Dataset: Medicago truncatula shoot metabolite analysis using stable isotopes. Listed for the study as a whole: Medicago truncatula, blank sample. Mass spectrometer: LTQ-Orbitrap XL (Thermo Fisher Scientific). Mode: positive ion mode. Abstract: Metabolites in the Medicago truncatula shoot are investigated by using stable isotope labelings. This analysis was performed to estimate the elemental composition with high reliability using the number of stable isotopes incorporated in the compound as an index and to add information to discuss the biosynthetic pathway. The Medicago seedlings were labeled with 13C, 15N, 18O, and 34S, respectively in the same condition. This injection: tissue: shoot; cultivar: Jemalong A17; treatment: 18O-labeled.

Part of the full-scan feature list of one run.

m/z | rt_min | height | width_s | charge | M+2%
957.507 | 28.17 | 1.4e5 | 12 | 1 | -
965.539 | 28.17 | 1.1e5 | 9 | - | -
530.318 | 28.21 | 1.6e5 | 9 | - | -
184.003 | 28.21 | 1.0e5 | 31 | - | -
983.511 | 28.25 | 3.5e5 | 9 | 1 | 20
981.507 | 28.25 | 2.2e5 | 9 | 1 | -
971.486 | 28.25 | 1.7e5 | 9 | 1 | -
714.357 | 28.25 | 1.7e5 | 9 | 1 | -
712.353 | 28.25 | 1.3e5 | 9 | 1 | -
1000.538 | 28.25 | 1.3e5 | 7 | 1 | -
511.233 | 28.25 | 1.1e5 | 9 | 2 | -
823.359 | 28.28 | 5.6e5 | 9 | 1 | 26
838.381 | 28.28 | 4.3e5 | 9 | 1 | -
845.341 | 28.28 | 3.6e5 | 9 | 1 | 25
431.157 | 28.28 | 2.6e5 | 9 | 2 | -
821.355 | 28.28 | 2.4e5 | 9 | 1 | -
125.986 | 28.28 | 1.6e5 | 34 | - | -
843.337 | 28.28 | 1.5e5 | 9 | - | -
255.065 | 28.28 | 1.5e5 | 11 | - | -
566.282 | 28.28 | 1.4e5 | 11 | - | -
430.154 | 28.28 | 1.1e5 | 9 | - | -
500.271 | 28.36 | 6.2e5 | 10 | 1 | 14
505.226 | 28.36 | 3.0e5 | 10 | 1 | -
337.129 | 28.36 | 2.5e5 | 10 | - | -
465.234 | 28.36 | 1.9e5 | 10 | - | -
747.359 | 28.36 | 1.6e5 | 10 | - | -
483.244 | 28.36 | 1.5e5 | 9 | - | -
573.316 | 28.36 | 1.3e5 | 10 | - | -
339.133 | 28.36 | 1.2e5 | 10 | - | -
944.450 | 28.39 | 2.2e5 | 8 | 1 | -
927.423 | 28.39 | 1.8e5 | 8 | 1 | -
765.370 | 28.39 | 1.2e5 | 8 | 1 | -
560.226 | 28.43 | 3.1e5 | 9 | 1 | -
558.221 | 28.43 | 2.1e5 | 9 | 1 | -
335.177 | 28.43 | 1.7e5 | 9 | - | -
580.261 | 28.43 | 1.4e5 | 7 | - | -
333.172 | 28.43 | 1.2e5 | 9 | - | -
478.114 | 28.45 | 4.1e5 | 5 | - | -
186.957 | 28.45 | 3.5e5 | 8 | - | -
685.312 | 28.45 | 1.2e5 | 8 | - | -
456.208 | 28.45 | 1.0e5 | 7 | - | -
663.292 | 28.48 | 7.0e5 | 10 | 1 | -
203.057 | 28.48 | 3.6e5 | 15 | 2 | -
233.080 | 28.48 | 1.4e5 | 17 | 2 | -
633.270 | 28.48 | 1.2e5 | 10 | 1 | 102
445.178 | 28.50 | 7.0e5 | 11 | 2 | -
232.078 | 28.50 | 6.8e5 | 15 | 2 | -
1091.497 | 28.50 | 5.2e5 | 8 | 1 | 32
973.502 | 28.50 | 4.7e5 | 9 | 1 | 16
293.087 | 28.50 | 4.6e5 | 9 | 1 | 10
1089.492 | 28.50 | 3.5e5 | 8 | 1 | -
981.520 | 28.50 | 2.3e5 | 8 | 1 | 24
311.098 | 28.50 | 2.3e5 | 9 | - | -
887.344 | 28.50 | 2.3e5 | 13 | 1 | 53
484.240 | 28.50 | 2.0e5 | 9 | - | -
319.103 | 28.50 | 1.9e5 | 8 | - | -
893.362 | 28.50 | 1.6e5 | 11 | 1 | 36
461.093 | 28.50 | 1.2e5 | 8 | - | -
103.076 | 28.50 | 1.2e5 | 11 | - | -
442.178 | 28.50 | 1.1e5 | 6 | - | -
305.124 | 28.53 | 6.2e5 | 9 | 1 | 12
353.145 | 28.53 | 5.9e5 | 9 | 1 | 19
299.113 | 28.53 | 5.7e5 | 9 | 1 | 11
871.380 | 28.53 | 5.5e5 | 9 | 1 | 38
463.158 | 28.53 | 5.3e5 | 11 | 1 | 15
497.115 | 28.53 | 4.5e5 | 8 | 1 | 21
143.034 | 28.53 | 4.4e5 | 9 | - | -
275.077 | 28.53 | 4.3e5 | 9 | 1 | 11
195.102 | 28.53 | 3.5e5 | 9 | - | -
479.104 | 28.53 | 3.3e5 | 8 | 1 | -
105.018 | 28.53 | 3.3e5 | 9 | - | -
1080.469 | 28.53 | 3.2e5 | 8 | 2 | -
617.194 | 28.53 | 3.1e5 | 8 | 1 | 27
407.192 | 28.53 | 2.6e5 | 9 | - | -
655.246 | 28.53 | 2.5e5 | 8 | 1 | 31
229.035 | 28.53 | 2.5e5 | 8 | - | -
290.088 | 28.53 | 2.2e5 | 11 | - | -
219.050 | 28.53 | 2.0e5 | 9 | - | -
281.102 | 28.53 | 2.0e5 | 9 | 1 | -
500.235 | 28.53 | 2.0e5 | 11 | 1 | 20
1273.594 | 28.53 | 1.8e5 | 8 | 1 | 69
213.040 | 28.53 | 1.8e5 | 9 | - | -
153.091 | 28.53 | 1.8e5 | 8 | - | -
145.050 | 28.53 | 1.5e5 | 11 | - | -
664.260 | 28.53 | 1.3e5 | 8 | 2 | -
110.557 | 28.53 | 1.3e5 | 11 | - | -
359.095 | 28.53 | 1.3e5 | 9 | - | -
691.267 | 28.53 | 1.2e5 | 6 | - | -
793.335 | 28.53 | 1.2e5 | 8 | 1 | 36
161.045 | 28.53 | 1.2e5 | 8 | - | -
583.188 | 28.53 | 1.2e5 | 8 | - | -
539.246 | 28.53 | 1.1e5 | 11 | - | -
307.139 | 28.53 | 1.1e5 | 9 | - | -
287.038 | 28.53 | 1.1e5 | 9 | - | -
195.546 | 28.55 | 5.6e5 | 15 | 2 | -
442.215 | 28.55 | 2.8e5 | 11 | 1 | 16
840.386 | 28.55 | 1.5e5 | 10 | 1 | -
416.145 | 28.55 | 1.5e5 | 9 | 2 | -
175.026 | 28.55 | 1.2e5 | 15 | - | -
215.561 | 28.55 | 1.1e5 | 15 | - | -
463.150 | 28.58 | 4.0e5 | 17 | - | -
837.465 | 28.64 | 3.3e5 | 7 | 1 | 40
835.461 | 28.64 | 2.2e5 | 9 | 1 | -
765.370 | 28.64 | 1.5e5 | 9 | 1 | -
396.212 | 28.64 | 1.2e5 | 10 | - | -
542.191 | 28.64 | 1.1e5 | 10 | 1 | -
639.306 | 28.74 | 3.3e5 | 8 | 1 | -
637.301 | 28.74 | 2.2e5 | 8 | 1 | -
1069.524 | 28.74 | 1.2e5 | 11 | 1 | 27
493.215 | 28.78 | 6.7e5 | 11 | 1 | 13
469.229 | 28.78 | 3.2e5 | 11 | 1 | -
486.255 | 28.78 | 1.7e5 | 11 | - | -
453.222 | 28.78 | 1.6e5 | 11 | - | -
491.211 | 28.78 | 1.1e5 | 11 | - | -
381.165 | 28.78 | 1.1e5 | 9 | - | -
397.159 | 28.78 | 1.1e5 | 11 | - | -
223.179 | 28.78 | 1.0e5 | 9 | - | -
289.084 | 28.81 | 1.4e5 | 8 | - | -
177.149 | 28.85 | 6.0e5 | 10 | 1 | -
866.424 | 28.85 | 3.8e5 | 8 | 1 | 39
425.202 | 28.85 | 3.4e5 | 10 | 1 | -
215.561 | 28.85 | 2.7e5 | 13 | 2 | -
444.176 | 28.85 | 2.1e5 | 8 | 2 | -
871.379 | 28.85 | 2.0e5 | 8 | 1 | 43
212.063 | 28.85 | 1.4e5 | 10 | - | -
509.155 | 28.85 | 1.3e5 | 10 | - | -
470.260 | 28.85 | 1.2e5 | 8 | - | -
1089.549 | 28.88 | 2.5e5 | 15 | 1 | 17
321.181 | 28.88 | 1.1e5 | 9 | - | -
601.382 | 28.92 | 3.1e5 | 13 | 1 | 13
599.378 | 28.92 | 1.7e5 | 15 | 1 | -
1117.544 | 28.95 | 1.8e5 | 9 | 1 | 32
1059.538 | 28.95 | 1.2e5 | 9 | - | -
616.318 | 28.95 | 1.1e5 | 11 | 1 | -
1125.561 | 28.99 | 2.7e5 | 11 | 1 | 44
939.497 | 28.99 | 2.4e5 | 9 | 1 | -
1123.557 | 28.99 | 1.8e5 | 11 | 1 | -
956.523 | 28.99 | 1.2e5 | 12 | 1 | -
840.412 | 28.99 | 1.1e5 | 11 | - | -
937.492 | 29.03 | 1.4e5 | 12 | 1 | -
660.308 | 29.03 | 1.3e5 | 11 | 1 | 17
649.395 | 29.07 | 1.6e5 | 11 | 1 | -
269.125 | 29.07 | 1.3e5 | 20 | 1 | -
927.496 | 29.07 | 1.2e5 | 11 | 1 | -
229.132 | 29.07 | 1.1e5 | 23 | - | -
713.317 | 29.11 | 1.3e5 | 11 | 1 | -
292.201 | 29.11 | 1.1e5 | 23 | 1 | -
379.137 | 29.15 | 3.7e5 | 9 | 1 | 19
235.133 | 29.15 | 2.6e5 | 9 | - | -
589.311 | 29.15 | 2.1e5 | 11 | 1 | 28
715.322 | 29.15 | 1.6e5 | 11 | 1 | -
253.144 | 29.15 | 1.3e5 | 9 | - | -
447.184 | 29.18 | 3.4e5 | 11 | 1 | -
530.318 | 29.18 | 2.8e5 | 9 | 1 | -
514.233 | 29.18 | 1.9e5 | 11 | 1 | -
602.303 | 29.18 | 1.1e5 | 13 | 1 | -
177.149 | 29.18 | 1.1e5 | 11 | - | -
444.233 | 29.18 | 1.1e5 | 9 | - | -
519.242 | 29.22 | 5.4e5 | 11 | 1 | 11
593.304 | 29.26 | 3.0e5 | 9 | 1 | -
599.367 | 29.26 | 2.0e5 | 11 | 1 | -
761.401 | 29.26 | 2.0e5 | 9 | 1 | -
591.300 | 29.26 | 1.9e5 | 9 | 1 | -
610.331 | 29.26 | 1.6e5 | 9 | 1 | -
615.286 | 29.26 | 1.6e5 | 11 | - | -
514.286 | 29.26 | 1.6e5 | 14 | 1 | 16
759.396 | 29.26 | 1.5e5 | 9 | 1 | -
597.344 | 29.26 | 1.4e5 | 11 | 1 | 107
977.488 | 29.26 | 1.3e5 | 9 | 1 | -
597.362 | 29.26 | 1.3e5 | 14 | 1 | -
608.327 | 29.26 | 1.2e5 | 9 | - | -
497.260 | 29.26 | 1.1e5 | 14 | - | -
555.137 | 29.33 | 1.2e5 | 9 | 1 | -
669.280 | 29.41 | 3.3e5 | 9 | 1 | -
667.276 | 29.41 | 2.3e5 | 9 | 1 | -
669.316 | 29.41 | 1.2e5 | 12 | 1 | -
485.249 | 29.45 | 4.2e5 | 12 | 1 | 12
502.275 | 29.45 | 1.6e5 | 12 | - | -
483.244 | 29.45 | 1.6e5 | 12 | - | -
507.231 | 29.45 | 1.4e5 | 12 | - | -
839.458 | 29.49 | 1.7e5 | 9 | 1 | -
652.265 | 29.49 | 1.4e5 | 14 | 1 | 31
571.205 | 29.53 | 2.1e5 | 9 | 1 | -
593.331 | 29.53 | 1.7e5 | 9 | 1 | -
588.232 | 29.53 | 1.7e5 | 9 | 1 | -
569.201 | 29.53 | 1.4e5 | 9 | 1 | -
957.506 | 29.56 | 4.6e5 | 9 | 1 | 46
484.240 | 29.56 | 1.7e5 | 9 | - | -
526.196 | 29.56 | 1.7e5 | 12 | 1 | 23
771.378 | 29.56 | 1.5e5 | 9 | 1 | -
963.519 | 29.56 | 1.3e5 | 12 | 1 | 67
591.327 | 29.56 | 1.3e5 | 14 | 1 | -
524.192 | 29.56 | 1.3e5 | 14 | 1 | -
573.316 | 29.56 | 1.2e5 | 12 | 1 | 16
486.244 | 29.56 | 1.1e5 | 9 | - | -
815.405 | 29.64 | 1.2e5 | 12 | 1 | -
599.367 | 29.68 | 2.6e5 | 12 | 1 | -
597.362 | 29.68 | 1.7e5 | 37 | - | -
810.449 | 29.68 | 1.2e5 | 12 | 1 | 23
979.503 | 29.72 | 1.0e5 | 12 | 1 | 85
854.475 | 29.76 | 1.3e5 | 9 | 1 | -
485.248 | 29.80 | 2.4e5 | 12 | 1 | -
502.275 | 29.80 | 1.5e5 | 12 | 1 | 19
507.230 | 29.80 | 1.1e5 | 9 | 1 | 21
713.336 | 29.84 | 3.5e5 | 12 | 1 | 38
708.381 | 29.84 | 2.4e5 | 12 | 1 | 38
284.149 | 29.84 | 1.1e5 | 12 | - | -
653.285 | 29.84 | 1.1e5 | 18 | 1 | 64
674.324 | 29.87 | 5.2e5 | 12 | 1 | 28
554.203 | 29.87 | 4.4e5 | 12 | 1 | -
679.279 | 29.87 | 1.8e5 | 9 | - | -
657.297 | 29.87 | 1.4e5 | 9 | - | -
481.156 | 29.87 | 1.3e5 | 9 | - | -
1107.550 | 29.91 | 5.4e5 | 14 | 1 | -
757.362 | 29.91 | 4.7e5 | 12 | 1 | 41
752.407 | 29.91 | 4.1e5 | 12 | 1 | 50
1105.546 | 29.91 | 2.3e5 | 14 | 1 | -
1103.542 | 29.91 | 1.1e5 | 12 | 1 | -
983.508 | 29.99 | 2.8e5 | 9 | 1 | 22
599.367 | 29.99 | 2.5e5 | 14 | 1 | -
520.754 | 29.99 | 2.3e5 | 11 | 2 | -
106.836 | 29.99 | 2.2e5 | 9 | - | -
682.275 | 29.99 | 2.1e5 | 14 | 1 | 25
209.075 | 29.99 | 1.5e5 | 11 | 2 | -
680.271 | 29.99 | 1.2e5 | 18 | - | -
106.948 | 29.99 | 1.1e5 | 9 | 3 | -
796.433 | 30.03 | 5.4e5 | 11 | 1 | 47
425.179 | 30.03 | 3.2e5 | 9 | 1 | 13
801.389 | 30.03 | 2.5e5 | 11 | 1 | 53
221.075 | 30.03 | 1.5e5 | 9 | - | -
151.112 | 30.03 | 1.4e5 | 16 | - | -
662.266 | 30.03 | 1.2e5 | 9 | - | -
710.337 | 30.03 | 1.1e5 | 11 | - | -
616.318 | 30.03 | 1.1e5 | 11 | 1 | -
392.192 | 30.03 | 1.1e5 | 14 | - | -
401.179 | 30.07 | 6.7e5 | 11 | 1 | 10
229.589 | 30.07 | 6.6e5 | 11 | 2 | -
398.170 | 30.07 | 2.7e5 | 9 | - | -
840.460 | 30.07 | 2.3e5 | 16 | 1 | 47
361.186 | 30.07 | 2.0e5 | 11 | - | -
218.081 | 30.07 | 1.9e5 | 11 | - | -
231.050 | 30.07 | 1.7e5 | 11 | - | -
817.373 | 30.07 | 1.5e5 | 14 | 1 | -
343.176 | 30.07 | 1.5e5 | 11 | - | -
417.144 | 30.07 | 1.4e5 | 11 | - | -
815.368 | 30.07 | 1.2e5 | 14 | 1 | -
1093.570 | 30.07 | 1.2e5 | 14 | 1 | 39
526.267 | 30.07 | 1.1e5 | 9 | - | -
812.417 | 30.07 | 1.1e5 | 16 | - | -
954.410 | 30.07 | 1.0e5 | 11 | 1 | 25
456.244 | 30.10 | 4.5e5 | 9 | 1 | -
461.200 | 30.10 | 1.6e5 | 11 | - | -
859.394 | 30.14 | 3.1e5 | 16 | 1 | 92
652.264 | 30.14 | 1.9e5 | 11 | 1 | 106
760.385 | 30.14 | 1.8e5 | 11 | 1 | 24
743.359 | 30.14 | 1.5e5 | 11 | 1 | -
884.487 | 30.14 | 1.3e5 | 16 | 1 | 55
854.439 | 30.18 | 3.5e5 | 16 | 1 | 87
674.324 | 30.18 | 2.2e5 | 11 | 1 | 34
928.513 | 30.18 | 1.1e5 | 16 | 1 | 104
193.147 | 30.26 | 3.8e5 | 14 | 1 | -
215.178 | 30.26 | 3.1e5 | 11 | 1 | -
213.162 | 30.26 | 2.8e5 | 14 | 1 | -
195.163 | 30.26 | 2.8e5 | 11 | 1 | -
133.101 | 30.26 | 2.7e5 | 14 | - | -
213.174 | 30.26 | 2.0e5 | 11 | 1 | -
211.158 | 30.26 | 1.8e5 | 11 | 1 | -
191.143 | 30.26 | 1.6e5 | 14 | - | -
175.148 | 30.26 | 1.2e5 | 14 | 1 | -
135.117 | 30.26 | 1.0e5 | 11 | - | -
898.465 | 30.29 | 3.1e5 | 16 | 1 | -
443.228 | 30.29 | 1.1e5 | 16 | 1 | -
581.264 | 30.29 | 1.1e5 | 9 | 1 | -
900.470 | 30.33 | 4.2e5 | 16 | 1 | 15
434.203 | 30.33 | 3.9e5 | 9 | 1 | 18
905.425 | 30.33 | 3.2e5 | 16 | 1 | 17
439.158 | 30.33 | 2.4e5 | 9 | 1 | -
903.421 | 30.33 | 2.2e5 | 16 | 1 | -
399.166 | 30.33 | 1.6e5 | 9 | - | -
503.274 | 30.33 | 1.3e5 | 12 | 1 | -
944.496 | 30.37 | 3.1e5 | 16 | 1 | 16
949.451 | 30.37 | 2.1e5 | 14 | 1 | 20
420.223 | 30.41 | 3.5e5 | 9 | 1 | 13
425.179 | 30.41 | 1.3e5 | 9 | 1 | -
988.522 | 30.41 | 1.1e5 | 16 | 1 | 24
102.034 | 30.49 | 4.1e5 | 123 | - | -
133.061 | 30.49 | 3.8e5 | 597 | - | -
957.507 | 30.49 | 1.2e5 | 9 | 1 | -
682.275 | 30.60 | 1.9e5 | 11 | 1 | 89
396.223 | 30.64 | 2.2e5 | 11 | 1 | -
401.179 | 30.64 | 1.2e5 | 11 | 1 | -
595.347 | 30.72 | 1.3e5 | 14 | 1 | -
963.497 | 30.79 | 5.4e5 | 12 | 1 | 44
102.034 | 30.79 | 4.0e5 | 16 | - | -
961.492 | 30.79 | 3.8e5 | 12 | 1 | -
959.488 | 30.79 | 1.7e5 | 12 | 1 | -
567.137 | 30.79 | 1.6e5 | 12 | - | -
699.327 | 30.79 | 1.4e5 | 11 | 1 | -
184.003 | 30.83 | 1.2e5 | 161 | - | -
500.141 | 30.83 | 1.1e5 | 12 | - | -
211.158 | 30.87 | 1.6e5 | 11 | - | -
191.143 | 30.87 | 1.6e5 | 11 | - | -
284.150 | 30.91 | 1.4e5 | 11 | - | -
363.165 | 30.98 | 4.0e5 | 10 | 1 | -
345.155 | 30.98 | 2.9e5 | 10 | 1 | -
217.073 | 30.98 | 2.7e5 | 10 | - | -
327.144 | 30.98 | 2.3e5 | 10 | 1 | -
491.181 | 30.98 | 2.2e5 | 10 | 1 | -
210.047 | 30.98 | 1.8e5 | 10 | 2 | -
922.487 | 30.98 | 1.7e5 | 8 | - | -
249.061 | 30.98 | 1.5e5 | 13 | - | -
472.207 | 30.98 | 1.5e5 | 8 | 2 | -
115.112 | 30.98 | 1.4e5 | 10 | - | -
321.118 | 30.98 | 1.3e5 | 10 | - | -
398.275 | 30.98 | 1.2e5 | 8 | - | -
637.290 | 31.01 | 6.1e5 | 8 | 1 | -
635.286 | 31.01 | 4.5e5 | 10 | 1 | -
102.034 | 31.01 | 3.7e5 | 13 | - | -
821.482 | 31.01 | 1.8e5 | 10 | 1 | 40
653.285 | 31.01 | 1.6e5 | 15 | 1 | 9
246.094 | 31.01 | 1.5e5 | 10 | 2 | -
633.281 | 31.01 | 1.3e5 | 10 | 1 | -
819.477 | 31.01 | 1.3e5 | 10 | 1 | -
651.281 | 31.01 | 1.2e5 | 15 | 1 | -
528.302 | 31.05 | 4.0e5 | 9 | 1 | 10
533.258 | 31.05 | 1.5e5 | 10 | 1 | -
675.312 | 31.08 | 1.9e5 | 11 | 1 | 29
102.034 | 31.12 | 3.9e5 | 54 | - | -
959.511 | 31.24 | 3.0e5 | 10 | 1 | 33
965.524 | 31.24 | 2.4e5 | 12 | 1 | 37
963.520 | 31.24 | 1.5e5 | 12 | 1 | -
249.061 | 31.29 | 5.6e5 | 11 | 1 | 10
303.108 | 31.29 | 5.2e5 | 9 | 1 | 8
115.112 | 31.29 | 5.2e5 | 9 | 1 | -
927.443 | 31.29 | 4.4e5 | 9 | 1 | 33
491.181 | 31.29 | 4.1e5 | 13 | 1 | 12
231.050 | 31.29 | 3.5e5 | 11 | 1 | 7
205.180 | 31.29 | 3.4e5 | 9 | 1 | -
246.094 | 31.29 | 3.1e5 | 13 | 2 | -
698.321 | 31.29 | 3.1e5 | 9 | 2 | -
210.047 | 31.29 | 2.0e5 | 13 | 2 | -
453.234 | 31.29 | 2.0e5 | 11 | 1 | 12
498.292 | 31.29 | 1.9e5 | 9 | 1 | 13
127.039 | 31.29 | 1.7e5 | 11 | - | -
943.407 | 31.29 | 1.5e5 | 9 | 1 | 36
701.288 | 31.29 | 1.5e5 | 9 | 1 | -
209.057 | 31.29 | 1.4e5 | 13 | - | -
290.087 | 31.29 | 1.3e5 | 11 | - | -
309.134 | 31.29 | 1.2e5 | 9 | - | -
189.042 | 31.29 | 1.2e5 | 11 | 2 | -
271.275 | 31.29 | 1.1e5 | 9 | - | -
321.118 | 31.32 | 4.8e5 | 11 | 1 | 9
327.144 | 31.32 | 4.2e5 | 9 | 1 | 6
905.461 | 31.32 | 3.3e5 | 9 | 1 | 27
209.561 | 31.32 | 2.7e5 | 13 | 2 | -
397.171 | 31.32 | 2.4e5 | 11 | 1 | -
379.160 | 31.32 | 1.5e5 | 9 | 1 | -
667.301 | 31.32 | 1.2e5 | 9 | 1 | -
447.223 | 31.57 | 6.9e5 | 9 | 1 | 8
487.216 | 31.57 | 6.5e5 | 9 | 1 | 11
516.291 | 31.57 | 4.4e5 | 9 | 1 | 13
252.094 | 31.57 | 3.1e5 | 11 | 2 | -
443.201 | 31.57 | 2.4e5 | 9 | 1 | 16
521.246 | 31.57 | 2.2e5 | 11 | 1 | 13
499.264 | 31.57 | 1.7e5 | 11 | - | -
217.180 | 31.57 | 1.7e5 | 9 | - | -
377.181 | 31.57 | 1.0e5 | 9 | - | -
511.287 | 31.68 | 2.9e5 | 11 | 1 | -
509.283 | 31.68 | 1.5e5 | 11 | 1 | -
506.331 | 31.68 | 1.3e5 | 11 | - | -
1093.583 | 31.80 | 3.3e5 | 11 | 1 | 41
303.108 | 31.80 | 1.5e5 | 11 | - | -
361.150 | 31.80 | 1.2e5 | 11 | - | -
205.180 | 31.80 | 1.2e5 | 11 | - | -
475.216 | 31.83 | 5.5e5 | 11 | 1 | 14
115.112 | 31.83 | 1.5e5 | 11 | - | -
345.155 | 31.83 | 1.1e5 | 11 | - | -
244.191 | 31.87 | 3.5e5 | 12 | 1 | -
1029.528 | 31.87 | 1.2e5 | 14 | 1 | 69
1083.539 | 31.91 | 3.2e5 | 11 | 1 | 33
1089.552 | 31.91 | 3.0e5 | 21 | 1 | 50
1035.541 | 31.91 | 2.1e5 | 9 | 1 | 41
1087.548 | 31.91 | 1.2e5 | 21 | 1 | -
1033.537 | 31.91 | 1.1e5 | 11 | 1 | -
592.359 | 31.95 | 2.8e5 | 11 | 1 | 17
597.314 | 31.95 | 1.2e5 | 11 | 1 | -
465.234 | 31.99 | 6.5e5 | 9 | 1 | 10
447.223 | 31.99 | 4.5e5 | 9 | 1 | 7
487.216 | 31.99 | 4.4e5 | 9 | 1 | 12
252.094 | 31.99 | 2.4e5 | 9 | 2 | -
273.065 | 31.99 | 2.4e5 | 12 | 1 | -
217.180 | 31.99 | 1.4e5 | 9 | - | -
715.341 | 32.09 | 1.2e5 | 12 | 1 | -
708.381 | 32.12 | 1.0e5 | 10 | 1 | -
224.081 | 32.14 | 6.2e5 | 14 | 2 | -
210.047 | 32.14 | 5.3e5 | 12 | 2 | -
249.061 | 32.14 | 5.2e5 | 10 | 1 | 10
486.223 | 32.14 | 4.6e5 | 10 | 2 | -
497.114 | 32.14 | 4.3e5 | 9 | 1 | 18
771.261 | 32.14 | 4.2e5 | 10 | 1 | 25
